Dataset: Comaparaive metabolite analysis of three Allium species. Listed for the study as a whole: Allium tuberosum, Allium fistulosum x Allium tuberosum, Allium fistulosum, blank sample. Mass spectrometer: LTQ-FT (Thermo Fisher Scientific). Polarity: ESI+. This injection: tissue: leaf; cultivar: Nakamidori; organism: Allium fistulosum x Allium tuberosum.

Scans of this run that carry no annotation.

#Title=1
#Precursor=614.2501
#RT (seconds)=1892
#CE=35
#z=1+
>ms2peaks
177.102/453
178.048/270
181.071/81
269.071/208
270.093/113
344.191/810
345.132/999
346.217/242
410.191/54
448.186/191
//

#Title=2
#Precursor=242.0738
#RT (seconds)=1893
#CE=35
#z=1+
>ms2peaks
88.103/347
171.107/576
184.789/356
196.010/405
198.947/916
201.111/999
204.008/841
214.182/394
221.257/557
224.075/969
//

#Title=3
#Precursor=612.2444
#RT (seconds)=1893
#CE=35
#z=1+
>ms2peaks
177.113/353
181.179/79
269.084/208
344.121/999
397.150/40
398.174/74
399.308/89
449.173/67
450.181/125
//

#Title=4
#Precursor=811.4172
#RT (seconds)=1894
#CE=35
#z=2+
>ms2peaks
666.072/219
680.046/932
681.005/171
722.639/246
736.312/971
737.023/999
788.093/300
1065.500/144
1164.578/323
1165.532/172
//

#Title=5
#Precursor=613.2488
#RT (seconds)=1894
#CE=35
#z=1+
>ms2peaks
177.039/332
181.148/82
269.029/168
344.126/999
345.200/173
//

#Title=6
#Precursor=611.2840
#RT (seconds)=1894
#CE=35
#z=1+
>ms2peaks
195.117/139
366.213/121
397.241/410
398.210/984
399.270/148
437.169/135
448.210/452
449.230/999
450.203/204
578.203/327
//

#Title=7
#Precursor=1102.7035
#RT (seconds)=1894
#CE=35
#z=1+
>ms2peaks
485.295/201
486.245/281
607.273/103
647.259/182
648.358/257
665.282/725
666.370/999
892.549/138
1044.387/232
1084.605/446
//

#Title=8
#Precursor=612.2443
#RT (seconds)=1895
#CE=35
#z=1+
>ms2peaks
177.074/334
181.162/84
269.104/200
344.195/999
397.234/68
398.214/110
399.263/156
449.361/131
450.351/170
579.312/54
//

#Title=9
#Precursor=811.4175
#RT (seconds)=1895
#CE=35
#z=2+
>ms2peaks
666.157/196
679.841/477
680.559/415
722.674/204
736.340/999
737.070/896
788.099/261
1065.524/115
1164.590/284
1165.538/139
//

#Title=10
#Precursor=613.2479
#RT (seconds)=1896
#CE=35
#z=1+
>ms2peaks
177.091/390
178.122/49
181.071/85
269.115/202
344.156/999
345.099/219
448.221/51
450.240/42
451.317/54
//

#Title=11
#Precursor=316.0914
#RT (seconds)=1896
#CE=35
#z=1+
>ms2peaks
175.059/364
242.075/397
260.208/447
261.017/784
271.252/365
273.309/558
275.009/749
293.252/243
297.321/999
298.295/852
//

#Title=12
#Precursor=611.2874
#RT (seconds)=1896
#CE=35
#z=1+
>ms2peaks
195.100/138
369.296/104
397.218/427
398.230/954
399.229/156
437.178/139
448.172/373
449.191/999
450.298/170
578.263/290
//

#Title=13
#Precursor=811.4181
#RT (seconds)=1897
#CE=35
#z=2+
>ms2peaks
665.989/198
679.799/469
680.518/417
722.674/260
736.332/957
736.982/999
788.129/319
1065.496/135
1164.472/278
1165.528/158
//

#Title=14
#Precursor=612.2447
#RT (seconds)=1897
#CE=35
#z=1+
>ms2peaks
177.152/355
181.090/71
269.074/225
344.194/999
397.277/125
398.278/244
399.275/290
449.361/228
450.270/336
579.307/135
//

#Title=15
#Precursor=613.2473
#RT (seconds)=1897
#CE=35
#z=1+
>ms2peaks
177.052/415
178.056/62
181.138/100
269.052/174
344.113/999
345.133/212
399.263/62
448.142/81
450.239/66
451.180/83
//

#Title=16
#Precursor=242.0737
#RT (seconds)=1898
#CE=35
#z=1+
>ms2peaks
168.023/337
180.976/240
186.004/362
197.249/305
204.129/289
206.169/678
215.183/350
222.047/475
224.107/999
232.793/268
//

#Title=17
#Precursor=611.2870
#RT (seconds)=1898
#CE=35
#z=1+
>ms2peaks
195.082/156
366.278/124
397.242/484
398.208/999
399.247/163
437.190/149
448.276/452
449.224/994
450.324/204
578.247/349
//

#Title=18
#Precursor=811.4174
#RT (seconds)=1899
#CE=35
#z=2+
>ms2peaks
666.084/117
679.851/267
680.500/290
722.725/111
736.639/999
737.534/120
788.173/206
1164.513/143
1165.562/107
1221.585/63
//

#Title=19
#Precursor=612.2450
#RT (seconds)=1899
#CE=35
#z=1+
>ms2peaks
177.127/342
269.147/194
344.223/999
397.263/243
398.285/523
399.219/715
448.182/151
449.225/495
450.247/837
579.166/300
//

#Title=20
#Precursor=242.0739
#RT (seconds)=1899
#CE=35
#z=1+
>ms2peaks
173.894/152
193.883/304
200.056/480
200.916/954
203.883/574
206.197/359
212.166/399
214.044/340
221.171/999
223.113/455
//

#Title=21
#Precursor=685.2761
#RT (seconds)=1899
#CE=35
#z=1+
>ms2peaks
492.001/999
//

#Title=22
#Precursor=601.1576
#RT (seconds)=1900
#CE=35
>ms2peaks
319.057/49
363.086/41
379.042/219
404.929/49
464.239/108
465.052/999
514.843/63
//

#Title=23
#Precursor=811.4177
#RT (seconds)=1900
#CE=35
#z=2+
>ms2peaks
666.123/231
679.816/437
680.494/456
722.622/200
736.296/893
737.067/999
788.065/294
793.135/127
1164.547/275
1165.584/139
//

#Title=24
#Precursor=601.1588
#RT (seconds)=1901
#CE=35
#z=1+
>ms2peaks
318.917/50
362.919/40
378.935/161
404.981/40
464.913/999
514.950/41
//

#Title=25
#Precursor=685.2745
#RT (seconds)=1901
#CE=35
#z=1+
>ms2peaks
492.032/999
509.157/44
//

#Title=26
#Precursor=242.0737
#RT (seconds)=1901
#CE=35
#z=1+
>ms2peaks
165.144/271
197.205/260
199.180/209
201.063/412
204.023/301
206.166/616
213.123/188
213.879/467
224.161/999
232.898/255
//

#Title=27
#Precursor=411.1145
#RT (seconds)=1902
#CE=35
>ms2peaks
329.179/55
342.884/100
364.848/61
366.884/202
380.929/52
391.853/56
392.965/310
394.362/96
395.020/999
395.955/253
//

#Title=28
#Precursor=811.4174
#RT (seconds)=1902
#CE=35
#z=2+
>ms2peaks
666.570/160
679.865/447
680.541/392
722.584/177
736.334/780
737.028/999
788.155/282
1065.497/136
1164.446/195
1165.550/163
//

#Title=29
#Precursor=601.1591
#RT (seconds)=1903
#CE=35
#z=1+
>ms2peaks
378.926/197
464.903/999
514.943/52
//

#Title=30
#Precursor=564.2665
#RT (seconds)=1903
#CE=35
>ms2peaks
212.996/92
356.931/60
374.860/210
392.977/999
471.667/44
534.300/43
543.085/40
//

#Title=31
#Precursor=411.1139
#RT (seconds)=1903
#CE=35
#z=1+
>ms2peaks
295.207/56
355.045/73
365.084/140
367.047/225
384.041/59
392.422/184
393.081/182
394.456/132
395.104/999
396.129/290
//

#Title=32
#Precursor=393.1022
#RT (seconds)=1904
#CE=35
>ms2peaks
127.051/89
212.978/127
231.072/110
249.093/47
273.150/169
291.088/548
357.122/164
375.062/999
//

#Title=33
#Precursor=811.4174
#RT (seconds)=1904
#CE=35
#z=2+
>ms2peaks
666.097/118
680.105/531
681.016/105
722.615/116
736.597/999
737.499/195
788.084/211
1065.510/83
1164.549/186
1165.616/108
//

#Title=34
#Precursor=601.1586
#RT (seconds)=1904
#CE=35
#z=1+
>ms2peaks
318.866/51
379.001/190
404.860/44
464.849/999
515.040/41
//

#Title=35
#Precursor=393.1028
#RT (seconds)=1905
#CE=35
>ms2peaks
127.015/65
212.960/149
231.043/157
249.000/58
273.111/187
291.082/640
356.974/225
375.069/999
//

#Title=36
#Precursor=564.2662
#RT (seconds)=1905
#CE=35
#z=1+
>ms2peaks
213.022/93
291.206/44
356.889/53
374.429/43
375.119/183
392.955/999
410.778/59
542.699/46
//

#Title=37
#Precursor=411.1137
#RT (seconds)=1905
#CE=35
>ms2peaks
325.331/42
365.045/98
366.959/344
374.835/61
379.425/74
383.141/45
392.380/147
393.211/230
395.009/999
396.023/270
//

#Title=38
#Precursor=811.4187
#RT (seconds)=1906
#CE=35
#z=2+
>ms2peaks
666.091/118
680.085/456
681.032/80
722.375/78
736.608/999
737.463/182
787.851/111
788.616/105
1164.548/148
1165.560/91
//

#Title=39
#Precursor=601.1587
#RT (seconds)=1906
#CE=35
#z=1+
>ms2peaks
378.933/182
404.933/43
464.934/999
515.104/50
//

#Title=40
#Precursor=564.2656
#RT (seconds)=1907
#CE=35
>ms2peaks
213.104/94
356.891/63
374.937/222
392.980/999
410.769/48
462.423/47
471.499/44
534.541/97
542.586/41
552.658/49
//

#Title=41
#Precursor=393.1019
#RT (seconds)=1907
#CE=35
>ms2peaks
127.153/64
212.997/111
230.973/166
248.850/42
273.025/153
291.004/669
357.074/224
374.991/999
//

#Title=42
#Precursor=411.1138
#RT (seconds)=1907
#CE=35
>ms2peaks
342.179/58
355.168/64
366.949/232
367.804/61
374.032/41
375.339/41
392.230/147
393.078/142
395.017/999
396.060/323
//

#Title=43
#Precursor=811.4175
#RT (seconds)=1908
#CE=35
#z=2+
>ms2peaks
680.080/514
681.035/110
722.533/121
736.574/999
737.498/174
788.166/183
793.205/93
1065.483/71
1164.532/191
1165.547/96
//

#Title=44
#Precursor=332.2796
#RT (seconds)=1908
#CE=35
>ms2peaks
132.132/55
296.341/55
314.292/999
//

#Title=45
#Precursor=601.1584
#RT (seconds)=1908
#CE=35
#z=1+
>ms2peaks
379.004/167
464.914/999
515.066/99
//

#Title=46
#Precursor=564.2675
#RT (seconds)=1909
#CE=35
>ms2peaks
213.024/118
356.717/106
374.805/227
392.970/999
471.699/183
534.250/137
535.081/98
536.524/58
543.003/108
546.129/88
//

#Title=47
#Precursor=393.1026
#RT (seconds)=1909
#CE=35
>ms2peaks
127.100/49
149.045/61
213.088/109
231.156/164
249.002/48
273.055/164
291.034/669
357.104/233
375.003/999
383.698/45
//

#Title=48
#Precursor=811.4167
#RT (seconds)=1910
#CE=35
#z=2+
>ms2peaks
665.779/75
680.064/474
680.963/101
736.573/999
737.587/167
787.854/84
788.536/132
1164.545/193
1165.559/113
1221.506/76
//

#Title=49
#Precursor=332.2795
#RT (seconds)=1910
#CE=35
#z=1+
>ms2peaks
132.100/66
296.200/59
314.259/999
//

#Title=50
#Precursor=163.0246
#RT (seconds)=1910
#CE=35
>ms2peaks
73.057/79
81.098/316
87.111/47
91.073/86
119.010/63
120.946/999
//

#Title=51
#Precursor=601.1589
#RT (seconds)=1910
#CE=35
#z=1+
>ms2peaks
378.997/148
413.085/83
446.924/60
464.888/999
479.136/72
515.080/161
556.953/64
582.302/83
583.124/138
583.975/61
//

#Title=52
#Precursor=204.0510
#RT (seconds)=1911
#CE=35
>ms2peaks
162.905/355
166.004/321
168.134/367
169.033/250
176.064/999
177.080/879
186.082/460
193.136/279
193.872/257
194.813/255
//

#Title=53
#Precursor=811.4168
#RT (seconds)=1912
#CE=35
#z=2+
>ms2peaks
666.539/74
680.087/452
681.049/102
723.088/80
736.579/999
737.462/172
787.896/118
788.557/113
1164.565/159
1165.584/101
//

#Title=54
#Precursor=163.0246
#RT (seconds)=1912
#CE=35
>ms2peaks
73.095/61
87.049/40
91.123/76
113.144/43
119.099/65
120.926/999
//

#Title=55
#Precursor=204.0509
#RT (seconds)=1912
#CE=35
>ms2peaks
141.952/173
156.885/136
161.046/194
166.039/185
167.967/202
168.908/402
176.111/999
177.053/332
178.941/149
185.976/254
//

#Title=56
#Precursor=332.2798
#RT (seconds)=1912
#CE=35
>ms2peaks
132.071/66
296.228/74
314.288/999
//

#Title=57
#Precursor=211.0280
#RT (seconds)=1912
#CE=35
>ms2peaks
169.075/196
175.125/110
177.091/106
182.019/199
189.977/432
193.127/295
194.991/999
197.001/234
198.910/151
202.867/122
//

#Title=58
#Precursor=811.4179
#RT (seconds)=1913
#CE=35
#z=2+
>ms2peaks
680.068/433
681.048/98
723.127/73
736.584/999
737.505/195
787.821/77
788.542/107
1065.466/78
1164.554/156
1165.548/120
//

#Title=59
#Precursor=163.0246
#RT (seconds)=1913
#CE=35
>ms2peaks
81.064/343
91.075/71
119.054/57
120.938/999
//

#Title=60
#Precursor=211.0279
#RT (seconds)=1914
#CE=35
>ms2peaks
150.986/99
155.065/146
169.168/433
170.087/156
182.127/236
189.967/244
193.039/281
195.144/999
195.977/155
196.887/142
//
